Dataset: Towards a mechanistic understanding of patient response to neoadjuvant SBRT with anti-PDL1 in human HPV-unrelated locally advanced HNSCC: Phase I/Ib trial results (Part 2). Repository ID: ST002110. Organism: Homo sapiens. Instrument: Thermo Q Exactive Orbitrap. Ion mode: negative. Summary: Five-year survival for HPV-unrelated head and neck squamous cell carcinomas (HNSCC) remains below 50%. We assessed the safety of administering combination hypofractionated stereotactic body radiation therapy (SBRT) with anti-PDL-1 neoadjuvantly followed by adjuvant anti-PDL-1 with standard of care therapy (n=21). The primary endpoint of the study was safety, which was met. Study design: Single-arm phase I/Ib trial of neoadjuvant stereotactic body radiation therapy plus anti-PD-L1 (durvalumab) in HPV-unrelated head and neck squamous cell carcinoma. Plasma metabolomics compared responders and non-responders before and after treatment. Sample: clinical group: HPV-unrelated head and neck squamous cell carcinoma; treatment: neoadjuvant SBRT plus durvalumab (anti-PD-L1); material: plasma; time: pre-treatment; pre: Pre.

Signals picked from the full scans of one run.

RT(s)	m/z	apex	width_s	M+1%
3	142.995	4.2e3	6	-
4	199.804	1.3e5	8	-
4	164.926	7.5e4	4	-
4	242.943	2.7e4	4	-
4	201.801	2.6e4	8	-
4	193.815	1.4e4	11	-
4	217.962	7.2e3	4	-
4	105.959	7.0e3	2	-
4	276.919	6.7e3	3	-
4	222.884	5.2e3	3	-
4	303.952	5.0e3	6	-
5	146.937	1.3e5	13	-
5	190.928	1.2e5	13	-
5	204.943	7.2e4	13	-
5	160.953	6.6e4	18	-
5	218.959	4.1e4	11	-
5	240.910	3.8e4	18	-
5	257.819	3.5e4	29	-
5	221.946	2.3e4	8	-
5	232.975	2.1e4	8	-
5	207.931	2.1e4	8	-
5	145.941	2.0e4	5	-
5	160.841	1.9e4	12	-
5	235.962	1.8e4	7	-
5	118.942	1.8e4	8	-
5	103.919	1.7e4	9	-
5	179.935	1.6e4	11	-
5	193.951	1.5e4	12	-
5	177.844	1.4e4	9	-
5	189.931	1.2e4	4	-
5	212.915	1.0e4	13	-
5	203.946	1.0e4	6	-
5	180.899	8.9e3	8	-
5	136.908	8.9e3	17	-
5	320.886	8.8e3	6	-
5	254.926	8.7e3	11	-
5	144.942	8.4e3	19	-
5	207.967	8.1e3	8	-
5	249.978	7.0e3	10	-
5	188.932	6.4e3	10	-
5	188.948	5.6e3	6	-
5	174.933	4.4e3	4	-
5	100.924	4.4e3	5	-
5	174.969	2.7e4	11	-
5	102.947	2.1e4	16	-
5	116.963	1.2e4	7	-
5	92.927	7.1e3	11	-
5	159.956	5.3e3	3	-
5	143.914	4.5e3	4	-
6	272.899	1.4e4	7	-
6	259.816	1.3e4	18	-
6	202.948	7.4e3	18	-
7	162.838	1.9e4	8	-
7	164.835	5.5e3	6	-
7	248.935	4.0e3	2	-
7	286.914	4.8e3	4	-
8	180.859	5.8e3	8	-
8	213.185	4.6e3	2	-
8	178.858	4.4e3	4	-
8	179.841	1.3e4	8	-
8	166.909	6.2e3	6	-
8	290.775	5.4e3	3	-
8	119.946	5.0e3	4	-
9	255.822	4.0e4	29	-
9	114.055	5.5e3	22	-
9	105.959	5.5e3	4	-
9	117.044	3.7e3	5	-
9	105.029	6.5e3	24	-
9	128.009	5.8e3	23	-
9	101.974	5.4e3	20	-
9	124.954	4.6e3	5	-
9	426.022	4.6e3	4	-
9	96.976	4.5e3	6	-
9	126.944	4.4e3	2	-
10	131.045	1.1e4	14	-
10	219.845	6.2e3	10	-
10	135.038	5.0e3	5	-
10	121.941	6.2e3	7	-
10	161.937	5.7e3	7	-
10	126.934	4.6e3	5	-
10	210.925	4.4e3	7	-
11	148.014	5.2e3	12	-
12	79.016	7.5e3	8	-
12	106.003	6.3e3	9	-
12	121.014	5.0e3	6	-
12	266.834	5.0e3	6	-
13	240.870	5.3e3	26	-
13	126.038	4.8e3	6	-
13	177.859	4.7e3	9	-
13	217.952	5.6e3	26	-
14	99.007	1.5e4	4	-
14	205.072	6.7e3	24	-
14	238.833	6.2e3	14	-
14	163.025	4.9e3	6	-
14	93.019	4.5e3	6	-
14	306.960	6.8e3	25	-
14	231.123	4.9e3	6	-
15	159.040	6.4e3	21	-
15	153.066	6.2e3	13	-
15	180.939	5.8e3	4	-
